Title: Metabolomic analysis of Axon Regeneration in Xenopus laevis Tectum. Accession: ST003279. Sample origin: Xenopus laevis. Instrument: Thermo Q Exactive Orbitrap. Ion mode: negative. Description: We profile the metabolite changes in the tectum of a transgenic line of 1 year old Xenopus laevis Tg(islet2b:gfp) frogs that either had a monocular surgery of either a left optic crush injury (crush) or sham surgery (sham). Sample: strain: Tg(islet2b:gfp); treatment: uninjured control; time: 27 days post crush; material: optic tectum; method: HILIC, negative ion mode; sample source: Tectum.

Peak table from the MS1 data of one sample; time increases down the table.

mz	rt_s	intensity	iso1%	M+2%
245.7525	248	4.9e3	-	-
247.8507	248	3.7e3	-	-
231.8182	249	5.0e3	-	-
199.7978	250	6.4e3	-	-
172.8295	250	6.1e3	-	-
158.0716	250	5.6e3	-	-
227.8943	250	3.8e3	-	-
92.0061	251	4.4e4	-	-
132.8630	251	1.4e4	-	-
148.9517	252	2.1e4	-	-
226.9783	252	5.2e3	-	-
248.9733	252	3.9e3	-	-
87.7294	252	3.5e3	-	-
118.9914	252	3.5e3	-	-
146.9378	253	6.9e4	-	-
179.9023	253	6.4e4	-	-
135.9701	253	5.6e4	-	-
174.9555	253	5.1e4	-	-
159.8446	253	4.1e4	-	-
142.8958	253	4.1e4	-	-
197.8128	253	3.8e4	-	-
204.9438	253	3.8e4	-	-
132.8696	253	3.7e4	-	-
180.9726	253	3.7e4	-	-
169.8734	253	3.3e4	-	-
127.8964	253	3.2e4	-	-
159.8781	253	3.2e4	-	-
145.9410	253	2.9e4	-	-
157.8624	253	2.7e4	-	-
126.8801	253	2.6e4	-	-
177.8443	253	2.6e4	-	-
139.0011	253	2.5e4	-	-
171.8704	253	2.5e4	-	-
192.9285	253	2.2e4	-	-
259.8166	253	2.2e4	-	-
162.9021	253	2.1e4	-	-
181.8994	253	2.1e4	-	-
179.8414	253	2.0e4	-	-
188.9327	253	1.9e4	-	-
248.8873	253	1.9e4	-	-
161.8751	253	1.9e4	-	-
141.8672	253	1.8e4	-	-
161.8492	253	1.7e4	-	-
203.8442	253	1.6e4	-	-
199.7997	253	1.6e4	-	-
159.8594	253	1.6e4	-	-
258.9161	253	1.5e4	-	-
238.8582	253	1.5e4	-	-
132.8707	253	1.5e4	-	-
211.8056	253	1.4e4	-	-
163.8463	253	1.4e4	-	-
203.9469	253	1.4e4	-	-
308.9645	253	1.4e4	-	-
195.8166	253	1.4e4	-	-
174.8644	253	1.3e4	-	-
197.8894	253	1.2e4	-	-
216.8768	253	1.1e4	-	-
174.0879	253	1.1e4	-	-
172.0273	253	1.0e4	-	-
206.7888	253	1.0e4	-	-
194.9149	253	1.0e4	-	-
257.9193	253	1.0e4	-	-
211.8307	253	1.0e4	-	-
138.9060	253	9.8e3	-	-
336.8596	253	9.5e3	-	-
178.9038	253	9.3e3	-	-
228.7987	253	8.9e3	-	-
146.9075	253	8.8e3	-	-
326.8305	253	8.7e3	-	-
194.9239	253	8.1e3	-	-
208.7863	253	8.0e3	-	-
335.8626	253	8.0e3	-	-
132.8262	253	7.5e3	-	-
315.8048	253	7.1e3	-	-
90.9794	253	6.9e3	-	-
131.0354	253	6.5e3	-	-
237.0879	253	6.4e3	-	-
206.9442	253	6.2e3	-	-
172.1481	253	5.9e3	-	-
156.8767	253	5.8e3	-	-
172.0751	253	4.9e3	-	-
171.8308	253	4.9e3	-	-
186.8832	253	4.7e3	-	-
168.8356	253	4.7e3	-	-
172.0963	253	4.3e3	-	-
211.0584	253	4.2e3	-	-
172.0835	254	3.2e4	-	-
91.0052	254	6.7e3	-	-
167.8360	256	1.6e4	-	-
141.8942	257	3.3e3	-	-
197.8138	258	1.3e4	-	-
107.9927	259	1.6e4	-	-
186.1032	260	6.8e4	-	-
173.0845	260	4.0e4	-	-
172.0836	260	2.6e4	-	-
171.8314	260	4.7e3	-	-
288.0882	260	3.6e3	-	-
136.8647	261	4.3e3	-	-
144.9910	264	2.9e4	-	-
105.0182	264	2.8e4	-	-
96.9589	264	5.2e3	-	-
92.9269	264	3.8e3	-	-
180.9725	265	2.0e4	-	-
105.9593	265	1.4e4	-	-
248.9606	265	1.0e4	-	-
102.9557	265	9.1e3	-	-
220.0992	265	3.1e3	-	-
231.9837	267	3.4e3	-	-
138.0188	267	3.3e3	-	-
167.8360	268	1.1e4	-	-
171.8313	268	4.4e3	-	-
112.9866	269	7.6e3	-	-
112.9869	270	6.9e3	-	-
178.9767	271	5.8e4	-	-
174.9555	271	4.0e4	-	-
179.9023	271	3.8e4	-	-
128.9587	271	3.4e4	-	-
180.9726	271	2.5e4	-	-
179.8413	271	2.4e4	-	-
161.8492	271	2.0e4	-	-
171.8704	271	2.0e4	-	-
199.7993	271	1.5e4	-	-
105.0182	271	1.2e4	-	-
215.8683	271	1.2e4	-	-
194.9150	271	1.0e4	-	-
256.8221	271	7.6e3	-	-
325.8336	271	7.5e3	-	-
125.8718	271	7.1e3	-	-
196.9120	271	6.5e3	-	-
240.8554	271	5.7e3	-	-
316.8015	271	5.4e3	-	-
118.9298	271	5.3e3	-	-
298.7409	271	4.7e3	-	-
297.8695	271	4.4e3	-	-
87.7277	271	4.1e3	-	-
87.7290	271	3.6e3	-	-
263.9578	271	3.2e3	-	-
189.9312	272	6.6e4	-	-
191.8547	272	4.2e4	-	-
182.8962	272	3.8e4	-	-
159.8445	272	3.6e4	17	-
126.8801	272	3.5e4	-	-
224.8034	272	3.1e4	-	-
259.8166	272	3.1e4	-	-
135.9701	272	2.9e4	-	-
177.8442	272	2.6e4	-	-
169.8734	272	2.5e4	-	-
172.0837	272	2.2e4	-	-
185.8652	272	2.2e4	-	-
132.8696	272	2.1e4	-	-
203.8441	272	1.9e4	-	-
172.0838	272	1.8e4	-	-
213.8026	272	1.8e4	-	-
157.8624	272	1.6e4	-	-
248.9607	272	1.6e4	-	-
238.8583	272	1.6e4	-	-
174.8644	272	1.6e4	-	-
128.8772	272	1.5e4	-	-
159.8780	272	1.5e4	-	-
105.9593	272	1.5e4	-	-
163.8463	272	1.4e4	-	-
220.8141	272	1.3e4	-	-
161.8751	272	1.1e4	-	-
159.8593	272	1.1e4	-	-
211.8056	272	1.1e4	-	-
141.8672	272	1.1e4	-	-
184.8861	272	1.1e4	-	-
248.8872	272	9.8e3	-	-
336.8594	272	8.2e3	-	-
316.9483	272	8.2e3	-	-
168.8750	272	8.0e3	-	-
178.9038	272	7.4e3	-	-
138.9059	272	7.3e3	-	-
306.7729	272	7.2e3	-	-
143.8643	272	7.2e3	-	-
258.8193	272	6.1e3	-	-
210.0712	272	6.0e3	-	-
127.8690	272	5.9e3	-	-
217.8599	272	5.7e3	-	-
308.7699	272	5.7e3	-	-
265.8514	272	5.5e3	-	-
182.8995	272	4.7e3	-	-
183.9198	272	4.6e3	-	-
87.7251	272	4.6e3	-	-
183.8478	272	4.5e3	-	-
104.9528	272	4.4e3	-	-
131.0353	272	4.4e3	-	-
186.8831	272	4.2e3	-	-
242.9436	272	4.2e3	-	-
162.8171	272	4.1e3	-	-
261.8134	272	3.9e3	-	-
172.0646	272	3.2e3	-	-
192.9323	272	3.2e3	-	-
251.1152	273	3.4e3	-	-
789.5910	274	5.1e3	-	-
87.7299	274	4.8e3	-	-
197.8032	275	2.9e4	-	-
195.8151	275	2.6e4	-	-
223.8493	277	3.2e4	-	-
105.0182	277	3.1e4	-	-
199.7997	277	2.1e4	-	-
179.8414	277	1.9e4	-	-
160.8384	277	1.7e4	-	-
102.9557	277	1.7e4	-	-
171.8704	277	1.3e4	-	-
211.8306	277	1.1e4	-	-
92.9269	277	9.7e3	-	-
94.9239	277	7.5e3	-	-
125.8719	277	5.7e3	-	-
450.6831	277	5.5e3	-	-
87.7327	277	4.6e3	-	-
195.8374	277	4.6e3	-	-
108.9009	277	3.1e3	-	-
443.6789	278	5.1e4	-	-
138.8592	278	4.2e4	-	-
437.6879	278	3.8e4	-	-
195.8157	278	3.0e4	-	-
445.6760	278	2.2e4	-	-
467.7161	278	2.2e4	-	-
199.8097	278	1.7e4	-	-
454.6771	278	1.5e4	-	-
471.7101	278	1.4e4	-	-
452.6800	278	1.2e4	-	-
465.7191	278	6.6e3	-	-
435.6925	278	5.1e3	-	-
434.5798	278	4.9e3	-	-
432.5826	278	4.0e3	-	-
789.5637	279	5.5e3	-	-
189.8576	280	4.4e4	-	-
84.9500	280	3.8e4	-	-
171.8313	280	3.8e3	-	-
173.0844	284	8.3e3	-	-
456.6740	284	7.0e3	-	-
181.8380	284	5.7e3	-	-
180.8991	285	7.0e4	-	-
255.8223	285	6.9e4	-	-
257.8194	285	6.8e4	-	-
413.6503	285	6.1e4	-	-
443.6787	285	5.4e4	-	-
163.8387	285	5.3e4	-	-
172.8672	285	4.9e4	-	-
411.6532	285	4.9e4	-	-
123.9010	285	4.4e4	-	-
437.6877	285	4.3e4	-	-
415.6474	285	3.9e4	-	-
180.9725	285	3.4e4	-	-
223.8493	285	3.3e4	-	-
189.8576	285	3.3e4	-	-
159.8444	285	3.2e4	-	-
259.8165	285	2.4e4	-	-
409.6563	285	2.4e4	-	-
467.7159	285	2.2e4	-	-
128.9586	285	2.2e4	-	-
445.6758	285	2.1e4	-	-
177.8442	285	2.1e4	-	-
189.9311	285	1.9e4	-	-
161.8491	285	1.9e4	-	-
203.8440	285	1.9e4	-	-
179.8413	285	1.9e4	-	-
163.8462	285	1.8e4	-	-
179.9022	285	1.8e4	-	-
169.8733	285	1.7e4	-	-
417.6444	285	1.7e4	-	-
248.9607	285	1.6e4	-	-
126.8800	285	1.6e4	-	-
146.9378	285	1.5e4	-	-
136.9089	285	1.4e4	-	-
471.7100	285	1.3e4	-	-
137.0082	285	1.1e4	-	-
102.9557	285	1.1e4	-	-
157.8623	285	1.0e4	-	-
128.8771	285	9.9e3	-	-
134.8630	285	9.2e3	-	-
316.9483	285	8.9e3	-	-
211.8305	285	8.8e3	-	-
265.8512	285	8.3e3	-	-
168.8748	285	7.0e3	-	-
465.7190	285	7.0e3	-	-
178.9038	285	6.8e3	-	-
208.8369	285	6.6e3	-	-
184.8859	285	6.5e3	-	-
165.8433	285	6.5e3	-	-
181.8993	285	6.4e3	-	-
192.9284	285	6.2e3	-	-
188.9327	285	6.0e3	-	-
217.8598	285	5.5e3	-	-
159.8593	285	5.1e3	-	-
118.9297	285	4.9e3	-	-
217.8653	285	4.4e3	-	-
225.8464	285	4.4e3	-	-
419.6415	285	4.3e3	-	-
108.9008	285	4.3e3	-	-
306.7727	285	3.7e3	-	-
469.7129	286	2.1e4	-	-
148.9516	286	9.1e3	-	-
473.7070	286	6.5e3	-	-
435.6921	286	5.5e3	-	-
138.9060	286	4.5e3	-	-
145.9409	286	4.1e3	-	-
87.7305	286	3.5e3	-	-
299.8664	286	3.1e3	-	-
197.8366	287	5.9e3	-	-
195.8058	289	4.0e4	-	-
199.8100	289	1.3e4	-	-
447.6729	289	6.5e3	-	-
172.0833	289	3.9e3	-	-
414.6508	289	3.3e3	-	-
436.5767	289	3.3e3	-	-
102.9556	291	1.1e4	-	-
92.9268	291	1.1e4	-	-
190.9280	294	5.3e4	-	-
166.8324	294	4.7e4	9	-
178.9767	294	1.6e4	-	-
199.8002	294	1.3e4	-	-
146.9377	294	1.1e4	-	-
126.8800	294	1.1e4	-	-
68.9944	294	8.4e3	-	-
352.0730	294	5.6e3	-	-
157.8716	294	5.4e3	-	-
422.5998	294	4.7e3	-	-
199.8099	295	9.2e3	-	-
157.8701	295	3.9e3	-	-
199.8117	295	3.5e3	-	-
416.6087	296	1.6e4	-	-
136.9088	296	1.1e4	-	-
414.6119	296	6.8e3	-	-
82.9529	297	3.4e4	-	-
195.8153	297	2.5e4	-	-
195.8063	297	2.5e4	-	-
195.8067	297	2.4e4	-	-
418.6057	297	1.6e4	-	-
179.8413	297	1.4e4	-	-
182.8961	297	1.4e4	-	-
199.8003	297	1.3e4	-	-
420.6027	297	1.3e4	-	-
189.9310	297	1.2e4	-	-
197.8143	297	1.2e4	-	-
248.9606	297	1.1e4	-	-
162.8346	297	9.8e3	-	-
253.8269	297	5.2e3	-	-
164.8319	297	5.1e3	-	-
137.0081	297	4.9e3	-	-
267.8482	297	4.8e3	-	-
264.9347	297	3.7e3	-	-
165.8432	297	3.6e3	-	-
196.9465	297	3.2e3	-	-
82.9707	298	6.2e4	-	-
190.9280	298	6.0e4	-	-
197.8124	298	3.1e4	-	-
197.8032	298	3.1e4	-	-
92.9268	298	2.3e4	-	-
102.9556	298	2.2e4	-	-
189.8575	298	2.1e4	-	-
94.9239	298	1.6e4	-	-
162.8418	298	9.3e3	-	-
104.9527	298	7.8e3	-	-
192.9284	298	5.4e3	-	-
442.6822	298	3.6e3	-	-
181.8383	298	3.2e3	-	-
166.8324	299	5.4e4	-	-
195.8160	299	1.7e4	-	-
258.9161	299	6.2e3	-	-
164.8389	299	6.1e3	-	-
152.8828	299	4.4e3	-	-
197.8143	305	4.7e3	-	-
190.9280	306	5.2e4	-	-
166.8324	306	4.1e4	4	-
180.9724	306	2.8e4	-	-
92.9268	306	1.7e4	-	-
128.9586	306	1.5e4	-	-
204.9436	306	7.5e3	-	-
137.0082	306	7.0e3	-	-
150.8858	306	5.6e3	-	-
218.8004	306	4.1e3	-	-
250.8841	306	3.2e3	-	-
172.0873	309	6.7e4	-	-
193.8151	309	5.1e4	-	-
102.9556	309	2.3e4	-	-
220.7975	309	4.0e3	-	-
244.0957	309	3.4e3	-	-
119.9459	309	3.2e3	-	-
132.8668	311	6.5e4	-	-
180.8991	311	2.2e4	-	-
190.9279	317	5.1e4	-	-
158.8459	317	4.7e4	-	-
170.8701	317	4.3e4	-	-
180.9725	317	3.7e4	-	-
132.8669	317	3.6e4	-	-
172.8672	317	2.7e4	-	-
102.9556	317	2.0e4	-	-
248.9606	317	2.0e4	-	-
92.9268	317	1.5e4	-	-
128.9586	317	1.3e4	-	-
146.9377	317	1.2e4	-	-
182.8961	317	1.1e4	-	-
94.9239	317	1.0e4	-	-
82.9529	317	9.2e3	-	-
170.9435	317	9.1e3	-	-
258.9161	317	8.8e3	-	-
248.8871	317	8.7e3	-	-
